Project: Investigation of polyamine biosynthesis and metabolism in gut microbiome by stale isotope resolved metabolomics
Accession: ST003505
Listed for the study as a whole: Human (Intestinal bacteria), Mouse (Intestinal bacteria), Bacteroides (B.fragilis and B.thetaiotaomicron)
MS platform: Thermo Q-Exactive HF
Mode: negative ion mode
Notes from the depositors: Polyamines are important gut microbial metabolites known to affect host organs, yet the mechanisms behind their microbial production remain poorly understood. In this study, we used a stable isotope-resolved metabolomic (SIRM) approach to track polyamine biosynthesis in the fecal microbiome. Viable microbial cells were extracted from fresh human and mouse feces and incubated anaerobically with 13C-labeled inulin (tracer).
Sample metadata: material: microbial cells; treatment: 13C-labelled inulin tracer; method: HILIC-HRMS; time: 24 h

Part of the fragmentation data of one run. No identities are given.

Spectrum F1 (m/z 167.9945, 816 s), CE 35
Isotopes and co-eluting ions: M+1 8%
strong (>30%): 68.994
weak (<5%): 69.997

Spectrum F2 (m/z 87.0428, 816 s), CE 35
strong (>30%): 87.043
weak (<5%): 53.966

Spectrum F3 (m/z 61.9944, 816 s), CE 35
strong (>30%): 60.991 61.986

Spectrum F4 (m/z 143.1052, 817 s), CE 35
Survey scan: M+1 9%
strong (>30%): 143.105
medium (5-30%): 99.923
weak (<5%): 57.032 75.956 78.998 79.955 83.012 99.043

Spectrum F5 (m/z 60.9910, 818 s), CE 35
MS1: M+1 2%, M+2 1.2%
strong (>30%): 60.991

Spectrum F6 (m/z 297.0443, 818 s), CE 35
strong (>30%): 149.007 264.982 297.044
medium (5-30%): 150.007 223.025 265.982 281.013 282.013 282.993
weak (<5%): 74.989 86.022 92.999 128.033

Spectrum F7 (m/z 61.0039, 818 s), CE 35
strong (>30%): 60.991

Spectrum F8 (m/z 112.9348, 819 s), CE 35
strong (>30%): 68.994 112.935
medium (5-30%): 79.955
weak (<5%): 57.033 71.048

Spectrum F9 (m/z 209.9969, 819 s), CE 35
strong (>30%): 68.994 104.993 166.052 166.991
medium (5-30%): 61.905 88.986 121.027 138.986 140.019 155.112 170.985

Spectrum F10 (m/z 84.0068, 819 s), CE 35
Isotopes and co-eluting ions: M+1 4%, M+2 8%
strong (>30%): 58.844 61.271 70.357 81.980

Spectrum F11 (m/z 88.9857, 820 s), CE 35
strong (>30%): 60.991 88.986
weak (<5%): 59.012

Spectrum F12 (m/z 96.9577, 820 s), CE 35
strong (>30%): 78.957
medium (5-30%): 96.958

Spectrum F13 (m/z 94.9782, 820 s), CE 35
strong (>30%): 76.968 94.978
weak (<5%): 77.967

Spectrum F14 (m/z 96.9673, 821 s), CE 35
strong (>30%): 78.957
medium (5-30%): 96.967

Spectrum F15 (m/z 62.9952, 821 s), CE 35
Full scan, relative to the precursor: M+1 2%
strong (>30%): 61.986
medium (5-30%): 62.995

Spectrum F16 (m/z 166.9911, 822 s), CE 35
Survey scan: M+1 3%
strong (>30%): 68.994
medium (5-30%): 166.991

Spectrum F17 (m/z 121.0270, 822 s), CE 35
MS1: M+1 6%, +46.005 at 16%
strong (>30%): 93.032 121.027
medium (5-30%): 94.036

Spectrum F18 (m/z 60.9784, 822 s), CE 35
strong (>30%): 60.991

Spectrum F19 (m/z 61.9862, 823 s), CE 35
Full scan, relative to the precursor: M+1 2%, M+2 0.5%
strong (>30%): 60.991 61.986

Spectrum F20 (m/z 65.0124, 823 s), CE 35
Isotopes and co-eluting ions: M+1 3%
strong (>30%): 65.012
weak (<5%): 63.991 64.005

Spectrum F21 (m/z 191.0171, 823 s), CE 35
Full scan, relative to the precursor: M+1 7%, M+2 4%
strong (>30%): 85.027 87.006 111.006
medium (5-30%): 57.033 112.010 129.017 191.017
weak (<5%): 73.027 75.043 120.043 163.110 173.007

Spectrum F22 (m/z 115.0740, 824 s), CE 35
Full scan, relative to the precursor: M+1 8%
strong (>30%): 115.074
medium (5-30%): 71.012 83.012
weak (<5%): 50.944 59.012

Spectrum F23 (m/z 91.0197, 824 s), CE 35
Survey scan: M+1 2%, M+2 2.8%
strong (>30%): 74.989 91.020
medium (5-30%): 75.960
weak (<5%): 59.965 75.988

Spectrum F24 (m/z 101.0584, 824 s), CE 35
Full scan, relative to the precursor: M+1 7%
strong (>30%): 101.058
medium (5-30%): 56.994
weak (<5%): 57.032 60.991 61.986 87.910

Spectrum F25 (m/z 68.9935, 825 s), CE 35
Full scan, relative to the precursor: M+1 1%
strong (>30%): 68.994
weak (<5%): 68.012

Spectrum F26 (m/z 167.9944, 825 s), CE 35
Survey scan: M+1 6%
strong (>30%): 68.994
weak (<5%): 69.997

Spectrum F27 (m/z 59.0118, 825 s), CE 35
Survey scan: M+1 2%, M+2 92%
strong (>30%): 59.012
weak (<5%): 57.974

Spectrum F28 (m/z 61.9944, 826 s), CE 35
strong (>30%): 60.991 61.986

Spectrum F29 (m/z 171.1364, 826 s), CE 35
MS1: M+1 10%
strong (>30%): 171.136
medium (5-30%): 88.968 127.074
weak (<5%): 78.956 80.963 90.983 96.958 99.923 115.918 128.077

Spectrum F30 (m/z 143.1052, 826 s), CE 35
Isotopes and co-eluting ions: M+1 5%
strong (>30%): 143.105
medium (5-30%): 99.923
weak (<5%): 73.027 78.998 79.955 87.962 99.043 120.944

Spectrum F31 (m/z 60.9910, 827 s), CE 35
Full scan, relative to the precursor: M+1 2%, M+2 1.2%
strong (>30%): 60.991

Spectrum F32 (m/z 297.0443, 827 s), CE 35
strong (>30%): 149.007 264.982 297.045
medium (5-30%): 150.007 223.025 265.983 281.013 282.013 282.994
weak (<5%): 74.988 89.040 92.999

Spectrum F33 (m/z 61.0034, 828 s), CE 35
strong (>30%): 60.991

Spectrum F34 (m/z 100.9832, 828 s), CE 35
strong (>30%): 56.994 60.991
medium (5-30%): 57.032

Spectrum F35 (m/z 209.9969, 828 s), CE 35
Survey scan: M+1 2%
strong (>30%): 68.994 121.027 166.052 166.992
medium (5-30%): 104.994

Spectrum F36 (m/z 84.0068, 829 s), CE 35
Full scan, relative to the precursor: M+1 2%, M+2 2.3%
strong (>30%): 56.086 56.961 57.991

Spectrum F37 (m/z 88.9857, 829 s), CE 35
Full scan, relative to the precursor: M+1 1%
strong (>30%): 60.991 88.986

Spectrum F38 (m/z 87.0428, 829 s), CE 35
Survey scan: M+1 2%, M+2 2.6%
strong (>30%): 87.043
weak (<5%): 75.612

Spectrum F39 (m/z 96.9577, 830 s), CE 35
strong (>30%): 78.957
medium (5-30%): 96.958

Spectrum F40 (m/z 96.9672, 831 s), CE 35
strong (>30%): 78.957
medium (5-30%): 96.967

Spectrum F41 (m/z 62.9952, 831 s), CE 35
strong (>30%): 61.986
medium (5-30%): 62.995

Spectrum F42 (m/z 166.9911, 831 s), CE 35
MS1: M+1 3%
strong (>30%): 68.994
weak (<5%): 166.991

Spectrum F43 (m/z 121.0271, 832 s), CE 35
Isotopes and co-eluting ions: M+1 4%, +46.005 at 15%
strong (>30%): 93.032 121.027
medium (5-30%): 94.036

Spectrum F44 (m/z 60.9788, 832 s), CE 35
strong (>30%): 60.991

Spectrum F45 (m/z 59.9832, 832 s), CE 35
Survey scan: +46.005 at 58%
strong (>30%): 59.012
medium (5-30%): 59.983 60.007
weak (<5%): 60.015

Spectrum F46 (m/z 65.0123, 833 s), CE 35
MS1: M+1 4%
strong (>30%): 65.012
weak (<5%): 63.991 64.005

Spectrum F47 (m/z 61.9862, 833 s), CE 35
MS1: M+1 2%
strong (>30%): 60.991 61.986

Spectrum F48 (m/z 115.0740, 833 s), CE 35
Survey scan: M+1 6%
strong (>30%): 115.074
medium (5-30%): 71.012 83.012
weak (<5%): 59.012 84.015

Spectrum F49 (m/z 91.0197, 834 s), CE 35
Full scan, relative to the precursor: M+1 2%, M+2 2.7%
strong (>30%): 74.989
medium (5-30%): 75.960 91.020
weak (<5%): 59.965 75.988

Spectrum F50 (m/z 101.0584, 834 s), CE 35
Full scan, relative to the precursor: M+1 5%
strong (>30%): 101.058
medium (5-30%): 56.994
weak (<5%): 60.991 61.986

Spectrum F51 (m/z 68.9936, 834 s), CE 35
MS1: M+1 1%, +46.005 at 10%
strong (>30%): 68.994
weak (<5%): 68.012
